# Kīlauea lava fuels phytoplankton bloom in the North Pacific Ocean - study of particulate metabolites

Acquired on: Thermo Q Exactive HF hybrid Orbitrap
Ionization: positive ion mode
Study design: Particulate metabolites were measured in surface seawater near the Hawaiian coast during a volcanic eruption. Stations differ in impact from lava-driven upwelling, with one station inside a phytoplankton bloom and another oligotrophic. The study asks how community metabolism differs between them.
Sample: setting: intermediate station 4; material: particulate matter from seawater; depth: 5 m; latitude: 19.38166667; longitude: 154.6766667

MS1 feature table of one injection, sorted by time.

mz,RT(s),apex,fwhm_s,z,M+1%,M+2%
178.1227,32,1.3e5,3,-,-,-
114.9645,32,1.2e5,3,-,-,-
170.9611,32,1.1e5,3,-,-,-
354.0334,32,1.1e5,3,-,-,-
123.9646,32,1.1e5,3,-,-,-
184.9611,32,8.8e4,3,-,-,-
127.9669,32,8.3e4,3,-,-,-
97.9693,32,8.1e4,3,-,-,-
207.9253,32,7.5e4,3,-,-,-
236.9388,32,7.1e4,3,-,-,-
167.9821,32,7.0e4,3,-,-,-
189.9799,32,6.6e4,3,-,-,-
125.9613,32,6.1e4,3,-,-,-
108.5179,32,5.7e4,2,-,-,-
214.9877,32,5.6e4,3,-,-,-
327.8544,32,4.8e4,2,-,-,-
144.0237,32,4.8e4,3,-,-,-
209.9223,32,4.5e4,3,-,-,-
111.9848,32,3.8e5,3,-,-,-
204.9669,32,1.3e5,3,-,-,-
217.9540,32,7.6e4,3,-,-,-
157.0855,32,5.5e4,2,-,-,-
122.0967,32,4.2e4,2,-,-,-
103.0870,32,4.1e4,3,-,-,-
152.0568,32,3.9e4,2,-,-,-
110.5221,33,3.4e5,4,-,-,-
155.9936,33,1.5e5,3,-,-,-
196.0480,33,1.2e5,3,-,-,-
139.9823,33,9.0e4,3,-,-,-
183.9886,33,6.3e4,3,-,-,-
111.5412,33,6.0e4,3,-,-,-
135.9652,33,4.2e4,3,-,-,-
150.0143,33,3.3e5,3,-,-,-
110.5207,33,9.1e4,3,-,-,-
104.0710,33,5.7e4,3,-,-,-
222.1127,33,5.5e4,3,-,-,-
97.0289,33,3.1e5,4,-,-,-
100.1126,33,2.1e5,3,-,-,-
126.9826,33,6.3e4,3,-,-,-
106.0656,33,4.5e4,2,-,-,-
169.0860,33,4.4e4,2,-,-,-
97.0653,34,4.3e5,4,-,-,-
227.9829,34,2.4e5,3,-,-,-
213.9831,34,2.1e5,4,-,-,-
125.0600,34,1.9e5,4,-,-,-
198.0107,34,1.2e5,3,-,-,-
226.0533,34,1.1e5,3,-,-,-
216.0544,34,8.5e4,3,-,-,-
167.1068,34,8.1e4,3,-,-,-
168.9607,34,6.8e4,3,-,-,-
110.5190,34,6.2e4,3,-,-,-
170.9578,34,4.8e4,3,-,-,-
286.9420,34,4.1e4,2,-,-,-
94.0060,34,9.5e5,4,-,-,-
102.0918,34,8.8e5,4,1,5,-
115.0757,34,7.6e5,4,-,-,-
129.0912,34,7.2e5,4,-,-,-
101.0602,34,6.1e5,4,1,6,-
94.0657,34,5.0e5,4,-,-,-
113.0601,34,4.8e5,3,-,-,-
111.0808,34,4.8e5,4,-,-,-
108.0448,34,4.7e5,4,-,-,-
127.0756,34,4.4e5,3,-,-,-
95.0190,34,3.7e5,3,-,-,-
136.0217,34,3.3e5,4,-,-,-
96.0030,34,3.3e5,3,-,-,-
95.0861,34,2.9e5,3,-,-,-
113.0965,34,2.7e5,3,-,-,-
173.0303,34,2.6e5,4,-,-,-
152.9950,34,2.3e5,3,-,-,-
99.0446,34,2.1e5,4,-,-,-
231.1164,34,1.9e5,3,-,-,-
111.0444,34,1.9e5,3,-,-,-
260.9540,34,1.6e5,3,-,-,-
116.0709,34,1.4e5,3,-,-,-
133.9681,34,1.2e5,3,-,-,-
237.9379,34,1.1e5,3,-,-,-
109.0652,34,1.1e5,3,-,-,-
174.9947,34,9.9e4,3,-,-,-
180.9899,34,9.6e4,3,-,-,-
138.9954,34,9.2e4,3,-,-,-
135.0442,34,8.9e4,4,-,-,-
96.0530,34,8.8e4,3,-,-,-
185.1538,34,8.7e4,3,-,-,-
339.0689,34,8.7e4,3,-,-,-
215.9801,34,7.3e4,3,-,-,-
137.0962,34,7.1e4,4,-,-,-
188.5636,34,6.6e4,3,-,-,-
122.0370,34,6.5e4,4,-,-,-
196.0169,34,6.1e4,3,-,-,-
105.0703,34,5.6e4,3,-,-,-
184.0428,34,5.2e4,4,-,-,-
148.0186,34,8.5e5,2,-,-,-
102.0135,34,5.7e5,4,-,-,-
176.0135,34,5.3e5,2,-,-,-
143.1068,34,4.9e5,4,1,9,-
149.0235,34,4.6e5,3,1,9,-
139.1118,34,3.6e5,3,-,-,-
125.0963,34,3.3e5,3,-,-,-
114.0917,34,3.2e5,3,-,-,-
210.0585,34,2.3e5,3,-,-,-
139.0755,34,2.2e5,3,-,-,-
109.1016,34,2.1e5,3,-,-,-
157.1225,34,1.8e5,3,-,-,-
153.0911,34,1.7e5,3,-,-,-
177.0547,34,1.3e5,2,-,-,-
171.1380,34,1.2e5,3,-,-,-
121.1015,34,1.1e5,4,-,-,-
136.0758,34,1.1e5,3,-,-,-
137.0598,34,1.0e5,4,-,-,-
223.0967,34,9.0e4,2,-,-,-
161.0058,34,7.3e4,3,-,-,-
209.1538,34,6.1e4,3,-,-,-
293.9997,34,4.8e4,3,-,-,-
146.9804,35,7.7e5,7,-,-,-
310.9510,36,9.1e5,2,-,-,-
224.9900,36,8.8e5,2,-,-,-
195.9766,36,8.6e5,1,-,-,-
387.9311,36,8.6e5,1,-,-,-
180.5748,36,8.2e5,3,-,-,-
186.9712,36,7.1e5,1,-,-,-
159.0504,36,6.3e5,1,-,-,-
339.9461,36,9.0e5,1,-,-,-
274.4601,36,8.7e5,2,-,-,-
104.9083,36,7.7e5,2,-,-,-
213.0010,36,7.5e5,1,-,-,-
333.4302,36,6.9e5,1,-,-,-
176.5538,36,6.7e5,3,-,-,-
169.5638,36,6.3e5,2,-,-,-
261.4612,36,5.9e5,1,-,-,-
135.4671,36,9.4e5,3,-,-,-
324.2661,36,9.3e5,2,-,-,-
341.4190,36,8.4e5,2,-,-,-
432.9366,36,8.2e5,3,-,-,-
346.9182,36,7.9e5,2,-,-,-
117.0607,36,7.4e5,2,-,-,-
140.5338,36,7.1e5,2,-,-,-
103.5512,36,6.9e5,2,-,-,-
97.0453,36,6.9e5,2,-,-,-
263.9339,36,6.5e5,4,-,-,-
217.4701,36,9.5e5,3,-,-,-
222.5826,36,9.3e5,3,-,-,-
373.2492,36,8.9e5,2,-,-,-
351.9114,36,8.2e5,2,-,-,-
327.9764,36,8.0e5,3,-,-,-
371.9172,36,7.8e5,2,-,-,-
128.4950,36,7.2e5,3,-,-,-
212.9522,36,6.9e5,2,-,-,-
357.9202,36,6.2e5,2,-,-,-
367.5907,36,6.1e5,1,-,-,-
406.8868,36,6.1e5,2,-,-,-
330.9406,36,5.6e5,2,-,-,-
314.9770,37,9.5e5,2,-,-,-
292.4174,37,9.5e5,2,-,-,-
262.9658,37,9.5e5,2,-,-,-
196.0389,37,9.3e5,3,-,-,-
483.8752,37,9.0e5,2,-,-,-
102.5329,37,8.8e5,2,-,-,-
155.9803,37,8.6e5,2,-,-,-
381.9046,37,8.1e5,2,-,-,-
433.8846,37,8.1e5,2,-,-,-
257.9986,37,8.0e5,2,-,-,-
178.0151,37,7.9e5,3,-,-,-
114.5587,37,7.8e5,3,-,-,-
173.9903,37,7.5e5,2,-,-,-
323.9330,37,6.9e5,2,-,-,-
137.9698,37,5.6e5,2,-,-,-
164.4918,37,9.5e5,2,-,-,-
231.9747,37,9.4e5,2,-,-,-
377.9091,37,9.3e5,2,3,105,-
121.9924,37,9.1e5,3,-,-,-
139.4867,37,9.1e5,3,-,-,-
181.9789,37,8.7e5,2,-,-,-
148.9905,37,8.6e5,3,-,-,-
365.9090,37,7.7e5,2,-,-,-
265.9668,37,7.5e5,4,-,-,-
186.4970,37,7.4e5,3,-,-,-
173.4971,37,7.3e5,3,-,-,-
302.4393,37,7.0e5,2,-,-,-
243.5007,37,6.5e5,2,-,-,-
148.4919,37,5.9e5,3,-,-,-
374.4164,37,9.5e5,2,-,-,-
276.4398,37,9.4e5,3,-,-,-
374.9143,37,9.3e5,3,-,-,-
238.9649,37,9.3e5,2,-,-,-
484.8739,37,9.2e5,2,2,94,-
366.4277,37,9.1e5,2,-,-,-
258.4967,37,9.0e5,3,-,-,-
499.3523,37,8.8e5,1,-,-,-
500.3510,37,8.5e5,2,-,-,-
365.9273,37,8.0e5,2,-,-,-
312.4560,37,7.6e5,2,-,-,-
434.8833,37,7.4e5,1,-,-,-
145.4889,37,7.0e5,3,-,-,-
205.9940,37,5.8e5,2,-,-,-
433.9331,37,5.8e5,3,-,-,-
338.9119,38,9.3e5,2,-,-,-
231.9925,38,7.8e5,3,-,-,-
242.4709,38,7.4e5,1,-,-,-
235.4806,38,6.8e5,2,-,-,-
241.4543,38,6.3e5,1,-,-,-
246.9887,38,8.5e5,2,-,-,-
270.9847,38,8.8e5,1,-,-,-
166.9164,38,6.8e5,1,-,-,-
201.9632,38,5.7e5,1,-,-,-
167.9673,39,6.5e5,1,-,-,-
368.7164,41,5.9e5,1,-,-,-
588.5693,41,9.4e5,1,-,-,-
252.8368,41,9.4e5,2,-,-,-
426.6758,41,9.3e5,1,-,-,-
310.7599,41,9.1e5,2,-,-,-
424.6796,41,9.1e5,2,-,-,-
640.5370,41,9.1e5,1,-,-,-
522.6225,41,9.0e5,1,-,-,-
540.5958,41,8.9e5,1,-,-,-
646.5280,41,8.6e5,1,-,-,-
482.6381,41,8.5e5,1,-,-,-
190.8481,41,8.4e5,2,-,-,-
414.6935,41,8.4e5,1,-,-,-
192.8812,41,8.4e5,2,-,-,-
602.5758,41,8.3e5,1,-,-,-
544.5899,41,8.2e5,1,-,-,-
192.8452,41,8.2e5,2,-,-,-
726.4809,41,8.1e5,1,-,-,-
622.5440,41,8.1e5,1,-,-,-
786.4363,41,8.0e5,1,-,-,-
698.4954,41,7.8e5,1,-,-,-
177.9462,41,7.7e5,2,-,-,-
178.8647,41,7.6e5,2,-,-,-
706.4837,41,7.5e5,1,-,-,-
356.7351,41,7.4e5,1,-,-,-
720.4899,41,7.2e5,1,-,-,-
119.9877,41,7.1e5,2,-,-,-
660.5071,41,7.1e5,1,-,-,-
183.0338,41,7.1e5,2,-,-,-
600.5516,41,7.0e5,1,-,-,-
390.7199,41,7.0e5,1,-,-,-
718.4654,41,6.9e5,1,-,-,-
716.4681,41,6.7e5,1,-,-,-
486.6317,41,6.6e5,1,-,-,-
252.8008,41,6.5e5,2,-,-,-
233.8716,41,6.5e5,2,-,-,-
602.5487,41,6.4e5,1,-,-,-
99.9803,41,6.4e5,2,-,-,-
231.8747,41,6.1e5,9,-,-,-
760.4479,41,6.0e5,1,-,-,-
250.8397,41,6.0e5,1,-,-,-
655.5279,41,5.9e5,1,-,-,-
393.7157,41,5.8e5,1,-,-,-
682.4993,41,5.8e5,1,-,-,-
173.9161,41,5.8e5,9,-,-,-
670.5193,41,5.7e5,1,-,-,-
308.7585,41,5.6e5,1,-,-,-
830.4324,41,5.4e5,1,-,-,-
554.6023,41,5.2e5,1,-,-,-
364.7240,41,5.2e5,1,-,-,-
818.4071,41,5.1e5,1,-,-,-
762.4448,41,4.9e5,1,-,-,-
389.7215,41,4.8e5,1,-,-,-
758.4508,41,4.7e5,1,-,-,-
598.5543,41,4.6e5,1,-,-,-
137.9981,41,4.5e5,2,-,-,-
580.5812,41,4.4e5,1,-,-,-
654.5298,41,4.1e5,1,-,-,-
568.5802,41,4.0e5,1,-,-,-
163.0116,41,3.9e5,1,-,-,-
738.4600,41,3.9e5,1,-,-,-
650.5210,41,3.9e5,1,-,-,-
653.5310,41,3.9e5,1,-,-,-
338.7778,41,3.3e5,1,-,-,-
444.6736,42,9.4e5,2,-,-,-
464.6639,42,9.4e5,1,-,-,-
654.5599,42,9.0e5,2,-,-,-
778.4483,42,8.9e5,2,-,-,-
612.5605,42,8.1e5,1,-,-,-
474.6926,42,8.1e5,3,-,-,-
710.5213,42,8.0e5,1,-,-,-
562.5893,42,7.9e5,1,-,-,-
219.8913,42,7.6e5,2,-,-,-
624.5411,42,7.5e5,1,-,-,-
798.4163,42,7.4e5,1,-,-,-
680.5017,42,7.2e5,1,-,-,-
828.4351,42,7.0e5,1,-,-,-
532.6074,42,6.9e5,1,-,-,-
112.8960,42,6.7e5,2,-,-,-
320.7704,42,6.3e5,1,-,-,-
620.5479,42,6.1e5,1,-,-,-
590.5662,42,5.8e5,1,-,-,-
796.4188,42,5.7e5,1,-,-,-
826.4383,42,5.7e5,1,-,-,-
238.8205,42,5.2e5,1,-,-,-
656.5568,42,5.2e5,2,-,-,-
202.8562,42,5.0e5,2,-,-,-
610.5796,42,4.6e5,1,-,-,-
398.7335,42,4.6e5,1,-,-,-
396.7366,42,4.6e5,6,-,-,-
98.9203,42,4.5e5,2,-,-,-
474.6478,42,4.2e5,1,-,-,-
496.6435,42,4.1e5,1,-,-,-
482.6810,42,4.0e5,2,-,-,-
175.9131,42,4.0e5,1,-,-,-
684.4953,42,3.7e5,1,-,-,-
510.6207,42,3.6e5,1,-,-,-
154.8804,42,3.5e5,1,-,-,-
538.5982,42,3.3e5,1,-,-,-
672.5601,42,9.1e5,2,-,-,-
734.5127,42,9.0e5,2,-,-,-
241.9995,42,9.0e5,3,-,-,-
712.5184,42,8.5e5,2,-,-,-
732.5155,42,8.0e5,2,-,-,-
318.7917,42,7.5e5,4,-,-,-
792.4708,42,7.4e5,2,-,-,-
790.4743,42,7.3e5,2,-,-,-
562.6342,42,6.7e5,2,-,-,-
730.5186,42,6.7e5,2,-,-,-
620.5925,42,6.7e5,1,-,-,-
598.5981,42,6.6e5,1,-,-,-
306.8079,42,6.5e5,3,-,-,-
714.5151,42,6.4e5,1,-,-,-
504.6754,42,6.3e5,2,-,-,-
532.6512,42,6.1e5,3,-,-,-
678.5512,42,5.5e5,1,-,-,-
202.8739,42,5.4e5,4,-,-,-
494.6622,42,5.4e5,2,-,-,-
540.6398,42,5.1e5,2,-,-,-
794.4676,42,5.0e5,2,-,-,-
552.6209,42,4.9e5,3,-,-,-
436.7051,42,4.2e5,2,-,-,-
406.7654,42,3.9e5,6,-,-,-
285.8815,42,3.6e5,5,-,-,-
320.7888,42,3.6e5,4,-,-,-
222.5837,42,3.5e5,6,-,-,-
424.7223,42,3.3e5,2,-,-,-
400.7379,42,8.8e5,2,-,-,-
602.6360,42,8.8e5,2,-,-,-
328.8023,42,8.7e5,2,-,-,-
458.6967,42,8.6e5,2,-,-,-
200.8769,42,8.5e5,4,-,-,-
548.6715,42,8.5e5,2,-,-,-
686.5830,42,8.5e5,2,-,-,-
396.7437,42,8.4e5,2,-,-,-
742.5444,42,8.4e5,1,-,-,-
682.5891,42,8.4e5,2,-,-,-
800.5031,42,8.1e5,2,-,-,-
606.6301,42,7.9e5,2,-,-,-
662.5917,42,7.1e5,2,-,-,-
444.7370,42,6.9e5,2,-,-,-
664.5886,42,6.9e5,2,-,-,-
720.5503,42,6.8e5,2,-,-,-
516.6559,42,6.7e5,2,-,-,-
342.7793,42,6.7e5,2,-,-,-
722.5472,42,6.6e5,2,-,-,-
740.5474,42,6.5e5,1,-,-,-
744.5414,42,6.5e5,1,-,-,-
514.6586,42,6.4e5,1,-,-,-
802.4998,42,6.0e5,2,-,-,-
386.7784,42,6.0e5,2,-,-,-
660.5947,42,5.5e5,2,-,-,-
260.8326,42,5.5e5,3,-,-,-
502.6945,42,5.1e5,1,-,-,-
225.9258,42,5.1e5,4,-,-,-
454.7025,42,5.1e5,1,-,-,-
542.6802,42,4.8e5,2,-,-,-
446.7167,42,4.8e5,2,-,-,-
378.7474,42,4.8e5,2,-,-,-
574.6148,42,4.8e5,1,-,-,-
169.9644,42,4.6e5,4,-,-,-
227.9229,42,3.7e5,3,-,-,-
528.7708,43,9.4e5,1,-,-,-
194.9282,43,9.3e5,2,-,-,-
612.6647,43,9.3e5,2,-,-,-
498.7444,43,9.1e5,2,-,-,-
614.6619,43,9.0e5,2,-,-,-
454.7485,43,8.9e5,2,-,-,-
268.8643,43,8.7e5,2,-,-,-
574.7037,43,8.7e5,1,-,-,-
484.7215,43,8.5e5,2,-,-,-
494.7503,43,8.4e5,1,-,-,-
694.6145,43,7.9e5,1,-,-,-
277.0981,43,7.5e5,4,-,-,-
183.9449,43,7.3e5,7,-,-,-
406.7725,43,6.9e5,1,-,-,-
672.6205,43,6.5e5,2,-,-,-
396.7898,43,6.1e5,2,-,-,-
220.9345,43,6.1e5,1,-,-,-
622.6331,43,6.1e5,2,-,-,-
210.9057,43,5.8e5,2,-,-,-
466.7286,43,5.7e5,1,-,-,-
616.6589,43,5.7e5,2,-,-,-
670.6232,43,5.6e5,2,-,-,-
270.8614,43,5.5e5,2,-,-,-
245.0784,43,5.5e5,6,-,-,-
446.7347,43,4.5e5,2,-,-,-
298.8797,43,4.5e5,2,-,-,-
283.8845,43,3.3e5,2,-,-,-
377.1457,43,9.3e5,3,-,-,-
352.8975,43,9.2e5,1,-,-,-
330.9030,43,8.9e5,1,-,-,-
272.9443,43,8.9e5,1,-,-,-
159.1604,43,8.1e5,1,-,-,-
